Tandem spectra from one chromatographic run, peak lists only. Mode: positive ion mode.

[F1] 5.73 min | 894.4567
big peaks: [894.460]
small peaks: [326.208, 466.239, 872.446, 872.950, 873.455, 885.956]

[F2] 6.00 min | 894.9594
big peaks: [894.961]
small peaks: [466.240, 579.324, 872.447, 872.948, 873.450, 873.950, 885.454, 885.953, 886.453]

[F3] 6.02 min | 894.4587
big peaks: [894.459]
small peaks: [466.240, 579.323, 872.446, 872.948, 873.446, 873.951, 885.453, 885.954, 886.452]

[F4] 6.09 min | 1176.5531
big peaks: [894.459, 894.961, 895.462]
mid-size peaks: [895.964, 1176.550]
small peaks: [896.465]

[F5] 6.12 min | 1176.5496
big peaks: [894.459, 894.960, 895.462]
mid-size peaks: [895.963, 1176.551]
small peaks: [896.463]

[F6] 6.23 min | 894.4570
big peaks: [894.460]
small peaks: [326.205, 466.240, 579.324, 872.447, 872.948, 873.448, 885.456, 885.953, 886.453]

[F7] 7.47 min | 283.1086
big peaks: [128.049, 146.060]
mid-size peaks: [147.063, 265.131]
small peaks: [138.090]

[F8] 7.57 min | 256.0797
big peaks: [181.076, 209.071, 227.081, 237.066]
mid-size peaks: [154.065, 182.063, 238.068]
small peaks: [210.072, 228.085, 256.079]

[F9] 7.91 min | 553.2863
big peaks: [353.108, 553.285]
mid-size peaks: [167.144, 219.051, 233.066, 325.114, 354.115, 535.274]
small peaks: [326.120, 335.100]

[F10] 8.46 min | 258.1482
big peaks: [258.148]
mid-size peaks: [158.059, 159.066, 184.075, 198.092]
small peaks: [130.065, 172.074, 175.062, 212.107]

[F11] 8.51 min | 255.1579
big peaks: [158.059, 159.068, 162.055, 172.075, 184.076, 195.138, 198.092, 212.105]
mid-size peaks: [109.101, 175.063]

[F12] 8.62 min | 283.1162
big peaks: [119.049]
mid-size peaks: [91.054, 120.052, 197.083]
small peaks: [173.083, 198.091]

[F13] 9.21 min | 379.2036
big peaks: [379.204]
mid-size peaks: [267.080, 272.052]
small peaks: [249.070, 268.086, 273.054, 281.095, 303.189, 317.048, 361.195]

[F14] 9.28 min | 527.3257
big peaks: [256.169, 272.164]
mid-size peaks: [257.172, 273.168]

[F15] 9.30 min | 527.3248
big peaks: [256.169, 272.164]
mid-size peaks: [257.172, 273.167]

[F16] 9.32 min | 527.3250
big peaks: [256.169, 272.164]
mid-size peaks: [257.172, 273.167]

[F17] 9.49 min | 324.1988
big peaks: [324.198]
mid-size peaks: [194.063, 195.069, 305.175, 306.187]
small peaks: [108.991, 136.987, 183.028, 212.073, 213.081]

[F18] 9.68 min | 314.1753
big peaks: [184.076, 202.086, 314.174]
mid-size peaks: [185.076, 186.092, 212.071, 214.087]
small peaks: [120.044, 173.083, 203.089]

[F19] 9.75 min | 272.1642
big peaks: [272.164]
mid-size peaks: [144.080, 172.076, 173.083, 198.090, 224.238]
small peaks: [130.065, 184.074, 212.107, 270.241]

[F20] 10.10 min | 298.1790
big peaks: [298.179]
mid-size peaks: [184.076, 186.091, 213.077]
small peaks: [173.083, 198.092, 210.092, 214.085, 228.101, 282.184]

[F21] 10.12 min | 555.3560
big peaks: [270.185, 286.180]
mid-size peaks: [271.188, 287.183]

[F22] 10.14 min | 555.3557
big peaks: [270.185, 286.180]
mid-size peaks: [271.188, 287.183]

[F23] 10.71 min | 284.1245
big peaks: [282.184, 284.125]
mid-size peaks: [158.060, 159.067, 172.074, 173.083, 175.063, 184.075, 196.075, 198.090]

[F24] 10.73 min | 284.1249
big peaks: [282.184, 284.125]
mid-size peaks: [175.062, 184.075, 198.090]
small peaks: [158.060, 159.067, 173.084, 196.074, 197.082]

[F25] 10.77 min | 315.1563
big peaks: [315.156]
mid-size peaks: [184.076, 272.164, 282.185]
small peaks: [146.060, 158.061, 172.075, 176.070, 198.092, 256.169]

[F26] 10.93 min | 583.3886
big peaks: [284.200, 300.195]
mid-size peaks: [285.204, 301.198]

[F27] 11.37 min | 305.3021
big peaks: [91.054]
mid-size peaks: [92.057, 212.237, 305.303]
small peaks: [143.086, 213.242]

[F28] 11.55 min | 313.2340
big peaks: [313.234]
mid-size peaks: [125.060, 223.170]
small peaks: [97.064, 113.059]

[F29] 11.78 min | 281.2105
big peaks: [173.084]
mid-size peaks: [144.080, 184.074, 186.091, 198.091]
small peaks: [212.108]

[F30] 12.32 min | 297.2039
big peaks: [173.083]
mid-size peaks: [144.081, 176.071, 184.074, 186.091, 198.091]
small peaks: [172.075, 174.088, 187.098, 200.107]

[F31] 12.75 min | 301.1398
big peaks: [301.140]
mid-size peaks: [173.083]
small peaks: [144.082, 172.075, 186.091, 198.091]

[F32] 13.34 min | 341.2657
big peaks: [284.200]
mid-size peaks: [173.083, 285.203, 341.264]
small peaks: [186.089]

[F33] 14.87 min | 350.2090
big peaks: [350.209]
mid-size peaks: [131.001]

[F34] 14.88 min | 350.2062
big peaks: [350.208]
mid-size peaks: [131.001, 295.194]

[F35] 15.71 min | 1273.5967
big peaks: [637.304, 1273.600]
mid-size peaks: [581.241, 638.308]
small peaks: [582.247, 639.310]

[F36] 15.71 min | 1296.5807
big peaks: [659.286, 660.290, 1296.586]
mid-size peaks: [977.434, 977.937, 978.438]
small peaks: [637.306, 659.787, 661.293, 978.938]

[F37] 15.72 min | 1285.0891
big peaks: [637.305, 638.309, 659.286, 1273.601, 1274.606]
mid-size peaks: [660.290, 966.440, 966.944, 1275.609, 1285.092]

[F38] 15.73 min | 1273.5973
big peaks: [637.304, 1273.599]
mid-size peaks: [581.241, 638.308]
small peaks: [582.245, 639.311]

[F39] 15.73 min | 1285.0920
big peaks: [637.304, 638.307, 659.287, 1273.598, 1274.604]
mid-size peaks: [660.290, 966.440, 966.947, 1275.604, 1285.091]

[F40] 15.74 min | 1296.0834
big peaks: [659.286, 660.289]
mid-size peaks: [977.434, 977.935, 978.436, 1296.082]
small peaks: [637.304, 661.293, 978.935, 1293.592]

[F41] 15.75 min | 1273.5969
big peaks: [637.305, 638.308, 1273.600]
mid-size peaks: [581.242]
small peaks: [582.246, 639.311]

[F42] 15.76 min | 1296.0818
big peaks: [659.286, 1296.085]
mid-size peaks: [660.289, 977.433, 977.935, 978.438]
small peaks: [637.304, 661.290, 978.937, 1293.595]

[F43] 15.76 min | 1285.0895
big peaks: [637.304, 638.308, 659.286, 1273.600, 1274.602]
mid-size peaks: [660.291, 966.441, 966.944, 1275.604, 1285.092]

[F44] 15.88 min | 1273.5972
big peaks: [581.242, 637.304, 638.307, 1273.600]
mid-size peaks: [582.245]
small peaks: [639.309]

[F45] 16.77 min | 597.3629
big peaks: [300.195]
mid-size peaks: [187.062, 256.170, 299.187, 301.199, 597.366]
small peaks: [176.069, 280.168, 284.164, 298.179]

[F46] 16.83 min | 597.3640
big peaks: [300.195]
mid-size peaks: [187.062, 256.169, 299.188, 301.199, 597.366]
small peaks: [176.070, 188.068, 280.169, 298.178]

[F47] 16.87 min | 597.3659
big peaks: [300.195]
mid-size peaks: [187.062, 256.169, 299.188, 301.199, 597.367]
small peaks: [188.069, 214.087, 280.170, 298.179]

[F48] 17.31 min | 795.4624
big peaks: [300.195]
mid-size peaks: [301.199, 795.466]
small peaks: [280.169]

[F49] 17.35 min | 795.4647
big peaks: [300.195]
mid-size peaks: [301.199, 795.467]

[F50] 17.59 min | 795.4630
big peaks: [300.195]
mid-size peaks: [301.199, 795.466]

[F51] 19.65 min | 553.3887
big peaks: [553.388]
mid-size peaks: [313.181]
small peaks: [314.184]

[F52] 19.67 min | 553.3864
big peaks: [553.389]
mid-size peaks: [313.182]
small peaks: [314.182]

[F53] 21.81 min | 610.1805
big peaks: [73.046, 147.065, 221.084, 266.998, 281.051, 285.009, 355.069, 610.182]
mid-size peaks: [149.044, 299.061]

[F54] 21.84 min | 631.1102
big peaks: [631.113]

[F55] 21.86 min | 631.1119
big peaks: [631.111]

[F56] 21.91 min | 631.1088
big peaks: [631.112]

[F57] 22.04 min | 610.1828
big peaks: [73.046, 147.065, 149.045, 221.084, 266.998, 281.051, 285.010, 299.062, 355.070, 610.183]

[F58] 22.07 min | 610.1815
big peaks: [73.046, 221.085, 266.999, 285.010, 355.070, 610.184]
mid-size peaks: [147.066, 149.045, 281.052, 299.062]

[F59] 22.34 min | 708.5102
big peaks: [495.266, 551.327, 663.452, 708.511]
mid-size peaks: [439.204, 440.208, 496.271, 552.332, 607.391, 664.457]

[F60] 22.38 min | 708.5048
big peaks: [495.266, 551.329, 663.451, 708.508]
mid-size peaks: [439.203, 496.269, 552.331, 607.391, 664.454]
small peaks: [440.208]

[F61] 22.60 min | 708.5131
big peaks: [495.266, 551.328, 663.453, 708.510]
mid-size peaks: [439.203, 496.268, 552.332, 607.391, 664.456]
small peaks: [608.395]

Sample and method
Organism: Burkholderia thailandensis
MS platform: impact II
Preparation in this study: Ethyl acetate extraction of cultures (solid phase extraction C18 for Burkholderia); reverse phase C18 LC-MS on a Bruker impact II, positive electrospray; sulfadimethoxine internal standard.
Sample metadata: material: bacterial culture extract; extract: ethyl acetate (100%)
